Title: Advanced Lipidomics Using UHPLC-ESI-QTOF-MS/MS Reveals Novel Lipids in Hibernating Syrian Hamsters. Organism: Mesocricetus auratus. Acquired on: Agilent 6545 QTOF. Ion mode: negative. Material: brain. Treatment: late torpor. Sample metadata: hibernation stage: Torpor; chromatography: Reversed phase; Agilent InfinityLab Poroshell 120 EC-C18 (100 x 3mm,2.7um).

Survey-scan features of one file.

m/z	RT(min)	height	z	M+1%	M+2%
912.497	8.99	7.0e2	-	-	-
929.573	8.99	6.5e2	-	-	-
849.561	8.99	6.5e2	-	-	-
935.568	8.99	6.5e2	-	-	-
830.493	9.00	1.8e3	1	43	-
765.567	9.00	1.8e3	1	65	51
811.593	9.00	1.5e3	1	63	-
313.077	9.00	1.3e3	-	-	-
644.502	9.00	1.1e3	-	-	-
979.611	9.00	1.1e3	-	-	-
847.570	9.00	1.0e3	-	-	-
916.530	9.00	7.1e2	1	73	-
748.487	9.00	6.9e2	-	-	-
815.606	9.01	4.7e3	1	40	14
897.609	9.01	1.8e3	1	49	-
127.076	9.01	9.4e2	-	-	-
1520.208	9.01	7.6e2	1	124	62
853.568	9.01	7.3e2	-	-	-
173.081	9.01	7.1e2	-	-	-
1058.604	9.01	7.0e2	-	-	-
775.548	9.02	2.9e3	-	-	-
715.575	9.02	8.6e2	-	-	-
890.600	9.02	1.1e3	-	-	-
774.541	9.03	1.5e3	-	-	-
813.569	9.03	8.1e2	-	-	-
766.539	9.04	1.6e3	-	-	-
639.567	9.04	9.3e2	-	-	-
1605.175	9.06	8.3e2	1	92	-
729.468	9.07	2.4e3	-	-	-
1523.172	9.07	1.5e3	1	95	51
581.393	9.07	1.3e3	-	-	-
877.554	9.07	1.1e3	-	-	-
770.530	9.08	9.2e2	-	-	-
896.559	9.09	1.8e3	1	57	-
1608.139	9.09	1.1e3	1	97	48
718.537	9.09	9.2e2	-	-	-
981.571	9.09	7.7e2	-	-	-
1527.138	9.10	2.2e3	1	50	18
817.573	9.10	1.1e3	-	-	-
851.536	9.10	7.9e2	-	-	-
979.567	9.10	6.8e2	-	-	-
890.556	9.11	1.0e3	1	59	-
834.456	9.11	9.0e2	-	-	-
838.559	9.12	4.6e3	1	55	-
172.956	9.12	8.7e2	-	-	-
199.097	9.12	7.0e2	-	-	-
932.537	9.12	6.5e2	1	70	-
1526.136	9.12	2.3e3	-	-	-
877.581	9.12	1.4e3	-	-	-
154.947	9.12	1.0e3	-	-	-
899.576	9.12	8.1e2	-	-	-
857.533	9.12	7.4e2	-	-	-
811.471	9.13	1.1e3	1	48	-
730.471	9.13	1.1e3	-	-	-
901.576	9.13	1.1e3	-	-	-
959.583	9.13	7.5e2	-	-	-
972.559	9.13	6.8e2	-	-	-
833.452	9.14	2.2e3	-	-	-
768.531	9.14	2.1e3	1	51	-
495.441	9.14	1.0e3	-	-	-
687.543	9.14	1.0e3	-	-	-
978.564	9.14	9.7e2	-	-	-
1482.086	9.14	8.5e2	1	79	66
938.532	9.15	9.4e2	-	-	-
958.587	9.16	2.7e3	-	-	-
1120.586	9.16	2.0e3	1	61	-
860.542	9.16	1.4e3	-	-	-
850.534	9.16	1.3e3	-	-	-
113.023	9.16	6.7e2	-	-	-
856.528	9.17	1.3e3	-	-	-
915.455	9.17	1.3e3	-	-	-
804.574	9.17	8.8e2	-	-	-
906.633	9.17	8.1e2	-	-	-
1020.536	9.17	7.0e2	1	53	-
995.540	9.17	6.6e2	1	85	-
768.598	9.18	3.5e3	-	-	-
912.533	9.18	2.7e3	1	55	-
1076.539	9.19	7.6e2	1	55	-
760.526	9.19	7.5e2	-	-	-
236.103	9.20	6.7e2	-	-	-
994.536	9.21	1.4e3	-	-	-
828.620	9.21	8.9e2	-	-	-
975.536	9.21	8.1e2	-	-	-
628.551	9.21	8.0e2	1	49	-
888.622	9.22	2.4e3	1	59	27
769.601	9.22	1.6e3	-	-	-
831.594	9.22	8.5e2	1	61	-
861.544	9.22	8.2e2	-	-	-
396.392	9.22	2.9e3	-	-	-
149.978	9.22	1.4e3	-	-	-
223.021	9.22	1.1e3	-	-	-
469.027	9.22	9.6e2	-	-	-
974.532	9.23	1.5e3	-	-	-
226.163	9.24	7.3e2	-	-	-
811.528	9.25	2.9e3	1	51	-
387.025	9.25	1.7e3	-	-	-
892.529	9.27	3.1e3	1	51	18
886.571	9.27	1.3e3	1	61	-
1056.535	9.27	6.6e2	1	59	-
950.614	9.27	1.7e3	-	-	-
